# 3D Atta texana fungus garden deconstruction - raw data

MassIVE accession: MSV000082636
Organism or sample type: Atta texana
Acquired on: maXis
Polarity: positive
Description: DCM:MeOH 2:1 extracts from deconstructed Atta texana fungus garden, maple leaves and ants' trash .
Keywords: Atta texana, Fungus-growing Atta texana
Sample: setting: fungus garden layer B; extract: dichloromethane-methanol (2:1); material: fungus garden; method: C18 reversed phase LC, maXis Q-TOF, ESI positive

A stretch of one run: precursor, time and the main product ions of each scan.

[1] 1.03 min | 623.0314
623.0312  100 / 540.0052  95
477.9877  39 / 558.0169  31
393.9688  20 / 475.9930  19
455.9876  18 / 413.9747  15
541.0084  13 / 415.9711  12
331.9525  10 / 351.9579  8
289.9415  6 / 457.9827  6

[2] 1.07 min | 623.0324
540.0051  100 / 623.0313  100
477.9889  36 / 558.0156  35
475.9933  22 / 393.9699  21
455.9866  19 / 541.0084  14
331.9525  13 / 413.9760  13
415.9713  13 / 351.9579  9
289.9421  7 / 353.9550  5

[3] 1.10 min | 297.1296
297.1285  100 / 295.1122  18
136.0741  15 / 279.1170  11
166.0844  11 / 123.0409  10
120.0822  10 / 236.0901  9
137.0898  9 / 100.0535  9
168.9882  8 / 121.0796  8
104.0828  8 / 168.1059  7

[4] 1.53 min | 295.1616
136.0726  100 / 119.0473  11
137.0748  8 / 182.0078  7
211.0198  7 / 275.0753  7
232.0187  6 / 155.0730  6
149.0940  6 / 232.1391  6
225.1816  6 / 279.0551  6
150.0723  5 / 227.0383  5

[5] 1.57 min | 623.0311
540.0051  100 / 623.0311  88
477.9881  38 / 558.0160  34
393.9692  26 / 475.9927  24
455.9866  22 / 415.9717  17
413.9754  13 / 541.0078  11
331.9526  11 / 351.9582  9
457.9829  8 / 289.9429  7

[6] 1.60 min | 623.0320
540.0046  100 / 623.0306  97
477.9879  37 / 558.0152  31
475.9922  24 / 393.9683  22
455.9856  21 / 415.9707  15
413.9746  14 / 541.0076  12
331.9509  12 / 351.9589  9
289.9414  6 / 457.9841  6

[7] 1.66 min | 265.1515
120.0782  100 / 103.0487  28
166.0792  11 / 182.1872  8
121.0847  7 / 177.0526  7
117.0659  6 / 131.0585  6
177.0096  6 / 187.0274  6
109.0985  6 / 130.0639  6
95.0824  6 / 151.0750  6

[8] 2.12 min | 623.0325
540.0060  100 / 623.0319  96
477.9884  42 / 558.0162  36
393.9700  25 / 475.9936  25
455.9866  21 / 413.9749  17
415.9719  15 / 541.0087  13
331.9528  12 / 351.9593  10
289.9409  7 / 457.9838  7

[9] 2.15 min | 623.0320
540.0059  100 / 623.0325  95
477.9888  41 / 558.0168  32
393.9694  23 / 475.9934  22
455.9871  20 / 413.9764  14
415.9709  14 / 541.0087  12
331.9521  12 / 351.9594  9
289.9427  7 / 457.9843  7

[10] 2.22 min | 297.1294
297.1289  100 / 281.1367  13
239.1222  9 / 295.1115  8
163.0731  8 / 199.0746  8
223.0924  8 / 295.0763  7
235.1597  7 / 151.0392  7
241.1089  7 / 281.1996  7
181.1292  6 / 221.2208  6

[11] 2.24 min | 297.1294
297.1310  100 / 279.1136  22
281.1390  19 / 187.1107  14
295.1177  13 / 257.2470  10
163.0794  10 / 161.0972  10
105.0699  9 / 179.0685  9
189.0858  9 / 216.1365  9
195.1013  9 / 278.1742  9

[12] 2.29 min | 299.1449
299.1436  100 / 297.1270  62
257.2436  15 / 281.1360  15
223.0923  12 / 151.0726  11
145.1014  10 / 219.1050  10
107.0452  9 / 159.0751  8
121.0606  8 / 191.0980  8
143.1169  7 / 179.0694  7

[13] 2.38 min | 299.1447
299.1443  100 / 297.1320  19
161.0909  11 / 281.1357  9
151.0683  7 / 248.1219  7
145.0615  7 / 219.0966  7
297.1675  7 / 147.0448  6
99.0416  6 / 245.0677  6
237.1103  6 / 111.0775  5

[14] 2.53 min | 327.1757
327.1747  100 / 325.1624  64
105.0673  24 / 121.1003  11
116.0693  11 / 325.1217  10
229.1593  9 / 185.1582  9
137.0919  9 / 263.1241  9
183.1094  9 / 136.0715  8
245.1099  8 / 285.2717  8

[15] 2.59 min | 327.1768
327.1741  100 / 325.1584  41
136.0735  34 / 175.0773  8
187.1089  7 / 191.0785  7
119.0447  7 / 95.0863  6
107.0822  6 / 177.0920  6
121.0977  5 / 293.1578  5
143.0882  5 / 189.1207  5

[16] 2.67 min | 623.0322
540.0057  100 / 623.0316  92
477.9890  38 / 558.0160  36
475.9939  24 / 393.9699  23
455.9868  19 / 413.9753  18
415.9726  14 / 541.0084  12
331.9510  12 / 351.9590  9
289.9422  7 / 457.9832  7

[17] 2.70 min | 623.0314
540.0052  100 / 623.0324  97
477.9879  39 / 558.0170  34
393.9697  22 / 475.9930  22
455.9869  21 / 415.9738  13
413.9766  13 / 541.0087  12
331.9524  12 / 351.9595  10
289.9426  6 / 457.9818  6

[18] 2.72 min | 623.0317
540.0058  100 / 623.0317  94
477.9885  41 / 558.0165  35
393.9694  25 / 475.9931  23
455.9870  19 / 415.9722  14
413.9755  14 / 331.9514  11
541.0085  11 / 351.9586  9
289.9424  8 / 457.9822  7

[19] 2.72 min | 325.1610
325.1606  100 / 323.1465  34
307.1138  19 / 309.1248  13
123.0772  12 / 121.0615  12
109.0958  11 / 307.1487  10
175.1066  10 / 121.0999  10
309.1646  9 / 261.1198  9
323.2018  9 / 229.1222  8

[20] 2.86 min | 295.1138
295.1119  100 / 191.1080  22
145.0995  18 / 175.0733  15
293.0907  14 / 139.0349  14
147.0779  13 / 159.0789  13
187.1044  13 / 127.0724  12
157.0633  12 / 237.1190  11
276.1551  11 / 147.1153  10

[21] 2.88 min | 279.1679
120.0772  100 / 263.0181  53
200.0355  21 / 219.0258  11
103.0521  10 / 204.0043  9
119.0818  9 / 145.0957  8
219.0545  8 / 221.1154  8
149.0181  7 / 149.0928  7
159.1114  6 / 95.0862  6

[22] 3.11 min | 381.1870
381.1849  100 / 379.1698  16
362.1960  13 / 187.1406  9
213.1248  8 / 319.1468  7
107.0833  6 / 120.0791  6
111.0741  6 / 142.1245  6
213.0818  6 / 159.1136  5
147.1118  5 / 265.1436  5

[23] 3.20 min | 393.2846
303.2317  100 / 147.1145  90
109.0982  78 / 243.2084  61
149.1301  61 / 121.0986  59
187.1477  57 / 123.1131  53
189.1614  52 / 193.1191  50
203.1765  47 / 159.1178  47
153.0877  46 / 107.0832  43

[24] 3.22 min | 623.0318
540.0084  100 / 623.0336  93
477.9905  42 / 558.0181  35
475.9953  24 / 393.9714  23
455.9889  20 / 413.9771  17
415.9734  17 / 331.9551  12
541.0087  11 / 351.9619  9
289.9432  7 / 457.9867  6

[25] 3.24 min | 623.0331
540.0075  100 / 623.0332  99
477.9900  42 / 558.0181  35
393.9700  24 / 475.9939  24
455.9883  22 / 413.9767  14
541.0095  13 / 415.9728  12
331.9529  11 / 351.9595  9
457.9856  7 / 289.9420  7

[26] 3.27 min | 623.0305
540.0072  100 / 623.0337  96
477.9896  40 / 558.0177  35
475.9938  26 / 393.9701  23
455.9872  22 / 413.9752  15
415.9734  13 / 331.9515  13
541.0098  11 / 351.9590  9
457.9823  7 / 289.9409  7

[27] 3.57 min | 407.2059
407.2035  100 / 405.1906  28
389.1996  17 / 123.0813  17
201.1272  16 / 195.1107  15
253.1525  14 / 109.1004  13
147.1125  13 / 207.0962  13
177.0849  12 / 205.1213  12
179.1017  11 / 311.1951  11

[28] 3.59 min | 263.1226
263.1243  100 / 111.0386  16
135.0764  12 / 181.1245  11
113.0340  10 / 159.1190  10
105.0680  10 / 246.1380  9
107.0469  9 / 144.0474  9
158.0267  9 / 163.1148  8
158.0702  8 / 139.0461  8

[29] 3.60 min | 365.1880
365.1933  100 / 363.1810  16
321.1710  9 / 131.0836  9
105.0648  8 / 135.1164  8
189.1254  8 / 363.1372  7
349.1923  7 / 137.0569  7
158.0977  7 / 199.1493  7
349.1562  7 / 159.1137  6

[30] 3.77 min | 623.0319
540.0052  100 / 623.0310  92
477.9882  36 / 558.0170  33
393.9695  23 / 475.9923  23
455.9850  17 / 413.9752  14
415.9713  13 / 541.0092  11
331.9518  10 / 351.9583  9
289.9421  7 / 457.9830  7

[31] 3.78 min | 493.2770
493.2745  100 / 491.2626  41
187.1085  29 / 491.2284  28
187.1414  23 / 173.1288  20
183.1138  20 / 189.1230  20
185.1294  20 / 201.1242  19
147.1155  17 / 213.1246  16
177.0851  16 / 175.1465  15

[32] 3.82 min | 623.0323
540.0055  100 / 623.0317  95
477.9883  38 / 558.0170  35
475.9932  23 / 455.9866  19
393.9674  18 / 413.9769  15
415.9718  14 / 331.9514  11
541.0090  10 / 351.9593  8
457.9819  7 / 289.9421  7

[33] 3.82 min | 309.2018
309.2007  100 / 133.0994  11
131.0817  9 / 291.1896  8
173.1317  7 / 187.1128  6
219.1020  6 / 207.0994  5
205.1227  5 / 147.1163  5
121.0635  4 / 307.1542  4
183.1124  4 / 122.0581  4

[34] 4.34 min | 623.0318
540.0057  100 / 623.0316  89
477.9894  40 / 558.0168  37
475.9931  24 / 393.9683  22
455.9871  19 / 415.9722  15
413.9762  15 / 331.9515  12
541.0086  12 / 351.9604  8
457.9843  7 / 289.9430  6

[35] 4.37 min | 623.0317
623.0316  100 / 540.0050  98
477.9885  38 / 558.0160  35
475.9929  23 / 455.9871  21
393.9689  21 / 415.9724  14
413.9759  13 / 541.0080  12
331.9520  12 / 351.9599  8
457.9833  7 / 289.9418  6

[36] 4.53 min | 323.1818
323.1786  100 / 107.0844  18
321.1709  12 / 159.1206  11
147.1186  9 / 166.0817  8
213.0914  8 / 121.0937  8
143.0849  8 / 116.0704  7
162.0927  7 / 187.1524  7
123.0825  7 / 193.0953  7

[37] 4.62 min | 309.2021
309.2011  100 / 105.0644  13
275.1922  12 / 243.0904  9
121.0975  9 / 109.0994  8
149.0953  8 / 197.1186  7
151.1098  6 / 139.1148  6
237.0912  5 / 267.1297  5
119.0555  5 / 191.1096  5

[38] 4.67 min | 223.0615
209.0084  100 / 207.0289  95
190.9961  39 / 169.0320  33
141.0943  29 / 105.0722  28
208.0314  25 / 119.0842  24
128.0341  24 / 151.0239  23
136.9526  22 / 163.0364  22
193.0018  21 / 221.1758  21

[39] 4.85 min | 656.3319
288.1807  100 / 656.3322  42
270.1691  42 / 289.1802  36
160.0603  20 / 178.0727  10
151.0724  10 / 351.2171  8
271.1682  7 / 229.0840  6
139.0367  6 / 199.1423  6
636.3849  6 / 155.0421  6

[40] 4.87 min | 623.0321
540.0058  100 / 623.0316  95
477.9890  36 / 558.0173  32
475.9945  23 / 393.9693  21
455.9870  20 / 413.9752  15
415.9717  12 / 331.9528  11
541.0087  10 / 351.9594  8
289.9423  6 / 353.9536  5

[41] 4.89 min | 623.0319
540.0056  100 / 623.0316  91
477.9879  37 / 558.0161  34
393.9692  25 / 475.9913  24
455.9864  21 / 413.9764  17
541.0080  13 / 415.9707  13
331.9531  12 / 351.9591  9
289.9415  8 / 457.9802  6

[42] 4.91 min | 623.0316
540.0059  100 / 623.0317  89
477.9882  41 / 558.0149  33
393.9677  23 / 475.9920  22
455.9862  20 / 415.9712  15
413.9740  15 / 331.9526  12
541.0077  10 / 351.9582  9
289.9409  8 / 457.9824  6

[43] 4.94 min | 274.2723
274.2721  100 / 256.2600  19
106.0826  10 / 102.0873  5
257.2602  5 / 230.2431  4
212.2365  3 / 231.2524  2
145.0956  2 / 103.0950  1
238.2477  1 / 148.0926  1
179.0189  1 / 239.2495  1

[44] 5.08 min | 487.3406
487.3376  100 / 189.1617  30
233.1479  27 / 441.3367  23
135.1164  23 / 109.0995  20
185.1290  20 / 235.1686  19
205.1568  19 / 423.3232  18
133.0965  17 / 175.1469  17
185.0953  16 / 95.0866  16

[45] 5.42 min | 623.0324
540.0055  100 / 623.0334  86
477.9879  39 / 558.0163  34
475.9922  24 / 393.9691  23
455.9866  21 / 413.9757  15
415.9702  13 / 331.9525  13
541.0097  12 / 351.9577  8
289.9411  7 / 457.9810  7

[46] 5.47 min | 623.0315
623.0313  100 / 540.0054  100
477.9881  42 / 558.0165  33
393.9691  25 / 475.9924  24
455.9869  20 / 413.9756  14
415.9716  14 / 541.0074  12
331.9518  11 / 351.9592  9
289.9404  7 / 457.9827  6

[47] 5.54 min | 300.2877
300.2873  100 / 270.2765  67
282.2755  66 / 254.2822  41
133.0980  39 / 283.2831  36
284.2931  36 / 104.0847  33
107.0848  31 / 109.0963  31
226.1668  25 / 276.2584  24
291.1281  24 / 213.1297  23

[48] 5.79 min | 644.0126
333.2021  100 / 334.2095  22
335.2180  14

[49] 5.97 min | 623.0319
540.0054  100 / 623.0316  96
477.9883  36 / 558.0164  32
475.9927  26 / 393.9702  24
455.9864  17 / 415.9708  16
413.9747  14 / 541.0075  12
331.9523  12 / 351.9590  8
289.9420  7 / 457.9836  7

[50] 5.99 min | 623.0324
623.0311  100 / 540.0056  97
477.9887  37 / 558.0160  34
393.9691  25 / 475.9931  24
455.9862  18 / 415.9708  14
413.9764  14 / 541.0090  13
331.9519  10 / 351.9585  10
457.9832  7 / 289.9410  6

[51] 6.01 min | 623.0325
540.0055  100 / 623.0316  87
477.9882  36 / 558.0164  28
475.9927  24 / 393.9695  22
455.9857  21 / 413.9759  16
415.9713  14 / 541.0071  10
331.9516  10 / 351.9599  9
289.9407  7 / 457.9827  6

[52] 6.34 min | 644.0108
349.2332  100 / 350.2341  18
317.2053  16 / 641.2692  9
641.4133  7 / 556.2385  5
181.1203  5 / 351.2448  4
581.2400  4 / 640.3923  4

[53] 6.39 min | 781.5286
781.5282  100 / 184.0721  4
191.1767  1 / 133.0828  1
169.0982  1 / 779.4527  1
223.1367  1 / 267.2053  1
592.3566  1 / 593.3530  1
97.0618  1 / 431.3262  1
313.2684  1 / 778.2738  1

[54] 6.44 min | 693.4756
693.4764  100 / 321.1021  4
691.4576  4 / 657.3683  4
383.1052  3 / 672.3860  3
217.1216  3 / 607.3226  3
347.1759  3 / 184.0708  2
673.4097  2 / 267.2037  2
461.3109  2 / 173.1218  2

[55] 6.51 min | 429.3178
309.2770  100 / 310.2810  44
429.3146  17 / 137.1277  12
191.1099  7 / 241.1978  7
159.1102  7 / 189.1046  6
113.0573  6 / 192.0903  6
147.1096  6 / 157.0256  6
189.1243  6 / 427.3221  6

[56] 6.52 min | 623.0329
540.0052  100 / 623.0312  88
477.9885  38 / 558.0156  34
393.9691  27 / 475.9927  26
455.9856  21 / 331.9517  16
413.9754  15 / 541.0065  14
415.9703  12 / 351.9574  12
289.9424  8 / 457.9842  8

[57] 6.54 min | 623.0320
540.0052  100 / 623.0320  93
477.9871  38 / 558.0147  31
393.9684  26 / 475.9915  25
455.9878  19 / 415.9712  14
331.9521  13 / 541.0084  12
413.9747  12 / 289.9413  10
351.9583  9 / 457.9796  7

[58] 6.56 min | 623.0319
540.0057  100 / 623.0322  91
477.9885  42 / 558.0171  33
393.9689  26 / 475.9933  24
455.9866  23 / 413.9760  16
331.9526  13 / 415.9715  12
541.0094  11 / 351.9584  11
457.9822  7 / 287.9458  6

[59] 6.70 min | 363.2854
363.2844  100 / 236.1559  5
160.0867  5 / 143.0765  4
361.2282  4 / 223.1217  4
263.2040  4 / 157.1016  4
141.0705  4 / 187.1459  4
223.1499  4 / 120.0809  4
203.1357  4 / 159.1172  3

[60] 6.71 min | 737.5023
737.5012  100 / 734.4960  5
481.3071  5 / 185.0774  4
735.4631  4 / 363.2924  4
184.0715  4 / 267.1355  4
212.0893  4 / 295.1425  4
719.4119  4 / 280.1726  3
297.2237  3 / 380.3266  3

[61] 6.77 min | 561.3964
561.3945  100 / 559.3890  12
251.1168  7 / 109.0943  7
163.1098  5 / 221.1185  5
244.0565  5 / 173.0753  5
119.0830  5 / 130.0857  5
207.1318  5 / 197.0870  4
194.9872  4 / 473.2750  4

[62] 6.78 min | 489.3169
319.1082  100 / 375.1691  89
263.0455  77 / 376.1765  40
489.3182  25 / 320.1125  16
377.1778  9 / 431.2233  9
487.3438  9 / 471.3118  8
264.0485  7 / 121.0984  6
215.1446  6 / 472.3121  6

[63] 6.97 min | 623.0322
623.0317  100 / 540.0067  97
477.9897  38 / 558.0173  34
393.9709  24 / 475.9948  22
455.9881  19 / 413.9781  15
415.9716  15 / 607.2556  14
331.9529  12 / 541.0108  10
351.9583  9 / 289.9433  7

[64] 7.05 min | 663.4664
663.4655  100 / 622.0289  37
211.0935  17 / 661.4280  13
660.4581  13 / 208.2029  12
207.1009  10 / 161.1321  8
336.3244  8 / 475.3188  8
661.4848  8 / 605.2318  8
232.1209  7 / 205.1184  7

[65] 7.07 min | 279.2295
95.0822  100 / 109.0974  82
123.1135  50 / 107.0822  48
121.0988  27 / 135.1148  19
137.1303  17 / 145.0990  15
173.1307  15 / 131.0818  14
279.2275  13 / 96.0872  13
133.0985  10 / 147.1154  9

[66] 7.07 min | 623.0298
540.0065  100 / 623.0327  95
477.9895  37 / 558.0164  33
393.9697  21 / 455.9859  19
475.9933  19 / 413.9773  13
331.9521  13 / 415.9722  12
541.0090  10 / 351.9572  8
457.9856  6 / 289.9430  5

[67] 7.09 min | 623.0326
540.0058  100 / 623.0313  91
477.9880  41 / 558.0156  35
475.9928  24 / 393.9694  23
455.9855  21 / 413.9748  15
415.9713  15 / 541.0100  14
331.9529  10 / 351.9581  9
457.9811  6 / 289.9406  6

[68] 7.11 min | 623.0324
623.0317  100 / 540.0052  99
477.9882  42 / 558.0140  34
475.9919  24 / 393.9689  24
455.9873  21 / 541.0081  14
331.9533  13 / 415.9701  13
413.9754  12 / 351.9583  10
353.9525  6 / 457.9818  6

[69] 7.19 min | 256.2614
256.2608  100 / 102.0889  10
200.1972  9 / 97.1024  8
197.0754  7 / 109.1046  7
116.1075  7 / 131.0838  6
157.0060  6 / 100.0717  6
107.0432  6 / 158.0702  6
140.0665  6 / 177.0505  5

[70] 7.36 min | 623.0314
623.0316  100 / 540.0043  92
477.9877  42 / 558.0159  34
455.9856  24 / 475.9928  23
393.9691  22 / 413.9749  17
415.9697  15 / 331.9508  11
541.0063  11 / 351.9584  10
538.2552  8 / 289.9419  7

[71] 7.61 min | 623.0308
623.0272  100 / 540.0033  97
477.9863  39 / 558.0140  30
455.9866  23 / 393.9688  22
475.9909  21 / 413.9737  18
415.9697  14 / 541.0056  14
331.9511  12 / 351.9574  10
353.9532  7 / 478.9867  6

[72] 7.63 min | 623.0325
623.0312  100 / 540.0051  94
477.9902  41 / 558.0153  31
475.9925  28 / 455.9871  25
393.9692  24 / 413.9751  15
541.0087  15 / 415.9727  14
331.9518  12 / 351.9568  10
457.9809  6 / 291.9376  6

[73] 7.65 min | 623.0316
540.0059  100 / 623.0318  81
477.9882  40 / 558.0161  38
393.9680  26 / 475.9912  23
455.9865  20 / 413.9745  17
415.9716  16 / 331.9522  14
541.0073  13 / 457.9848  8
351.9586  8 / 289.9409  7

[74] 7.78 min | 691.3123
691.3115  100 / 593.2755  15
631.2908  14 / 632.2961  7
594.2781  5 / 533.2501  4
689.2919  3 / 592.2707  3
575.2701  2 / 689.4636  2
459.2173  2 / 184.0716  2
503.2464  2 / 595.2778  2

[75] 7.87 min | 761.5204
429.3715  100 / 411.3604  91
184.0710  51 / 189.1089  37
412.3642  31 / 430.3752  27
315.1423  14 / 171.1015  11
125.0921  8 / 413.3685  8
297.1295  6 / 431.3758  5

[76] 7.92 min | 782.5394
184.0702  100 / 201.0343  45
203.0512  28 / 390.3008  25
320.2531  23 / 782.5397  21
202.0409  17 / 185.0408  14
404.3213  13 / 330.1475  13
554.3343  12 / 612.3755  11
764.5318  11 / 313.1258  11

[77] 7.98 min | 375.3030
250.1690  100 / 235.1441  74
375.3023  71 / 249.1621  70
251.1757  56 / 209.1291  43
157.0988  40 / 195.1153  30
223.1467  26 / 236.1529  23
208.1224  20 / 211.1458  20
221.1297  18 / 207.1110  18

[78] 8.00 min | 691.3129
691.3157  100 / 673.3046  66
613.2783  55 / 674.3002  42
614.2803  32 / 184.0717  20
473.2290  19 / 642.2831  18
641.2700  14 / 341.0400  13
615.2817  13 / 559.2274  12
503.2399  12 / 460.2118  11

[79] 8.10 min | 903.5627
625.2651  100 / 903.5682  51
538.2546  41 / 565.2446  31
626.2723  30 / 537.2495  24
885.5540  16 / 566.2507  14
607.2512  12 / 503.2387  11
624.2563  9 / 581.2822  9
521.2492  9 / 627.2739  8

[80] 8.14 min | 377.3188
157.0989  100 / 377.3171  50
159.1139  48 / 171.1137  12
158.1010  11 / 149.1290  11
197.1310  9 / 251.1775  6
142.0753  6 / 237.1632  6
160.1171  5 / 211.1445  4
199.1426  4 / 121.0982  4

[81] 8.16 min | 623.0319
623.0327  100 / 540.0060  95
477.9890  32 / 558.0167  31
475.9935  20 / 455.9861  18
393.9683  16 / 415.9726  14
331.9521  10 / 541.0075  10
413.9752  9 / 351.9587  8
289.9434  6 / 457.9817  5

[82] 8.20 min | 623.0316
540.0061  100 / 623.0320  94
477.9889  42 / 558.0159  35
393.9707  24 / 475.9926  23
455.9884  19 / 331.9523  16
413.9756  14 / 415.9727  13
541.0097  13 / 351.9592  9
457.9824  9 / 289.9425  7

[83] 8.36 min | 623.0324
621.3061  100 / 540.0045  98
623.0317  84 / 561.2841  35
477.9889  33 / 558.0161  27
475.9926  21 / 393.9684  19
455.9865  17 / 562.2863  16
413.9753  14 / 415.9707  13
331.9524  12 / 541.0098  10

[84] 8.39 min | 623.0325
623.0309  100 / 540.0051  99
477.9878  34 / 558.0156  30
393.9699  20 / 475.9932  20
455.9848  18 / 415.9710  13
413.9755  12 / 541.0063  11
331.9521  10 / 351.9582  10
289.9425  7 / 621.3097  7

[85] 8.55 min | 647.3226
647.3228  100 / 645.4911  54
593.2725  38 / 533.2551  34
592.2726  32 / 587.3045  18
459.2183  13 / 588.3026  10
534.2529  10 / 532.2421  8
594.2751  7 / 165.1265  6
460.2240  6 / 217.1629  5

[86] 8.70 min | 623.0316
540.0051  100 / 623.0308  84
477.9886  40 / 558.0173  35
393.9693  22 / 475.9927  22
455.9868  20 / 413.9761  18
415.9691  17 / 331.9528  13
541.0087  12 / 351.9572  10
353.9545  6 / 457.9832  6

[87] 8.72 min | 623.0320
623.0318  100 / 540.0062  97
477.9879  42 / 558.0164  34
393.9696  27 / 475.9910  23
455.9880  19 / 415.9704  16
413.9758  15 / 331.9514  15
541.0106  12 / 351.9577  10
457.9816  8 / 289.9397  7

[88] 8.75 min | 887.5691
591.2586  100 / 609.2686  49
592.2632  36 / 610.2728  20
887.5688  15 / 608.2628  13
531.2354  11 / 559.2322  10
593.2674  9 / 549.2482  9
869.5548  7 / 532.2431  5
611.2747  4

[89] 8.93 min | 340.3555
340.3521  100 / 149.1366  12
159.1162  11 / 109.0965  9
256.2599  7 / 107.0789  6
270.2808  6 / 133.1000  6
321.1648  6 / 165.0378  5
135.1154  5 / 157.1807  5
213.1199  5 / 139.1062  5

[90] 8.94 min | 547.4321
547.4292  100 / 205.1204  26
145.0987  15 / 447.3762  11
152.0708  9 / 192.1440  8
166.0832  8 / 189.1275  8
259.2330  7 / 298.3424  7
401.3659  7 / 299.2033  7
267.0907  6 / 131.0844  6

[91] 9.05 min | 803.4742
593.2748  100 / 533.2541  49
801.4601  47 / 594.2798  41
592.2679  36 / 803.4695  20
534.2579  19 / 595.2800  11
535.2610  4
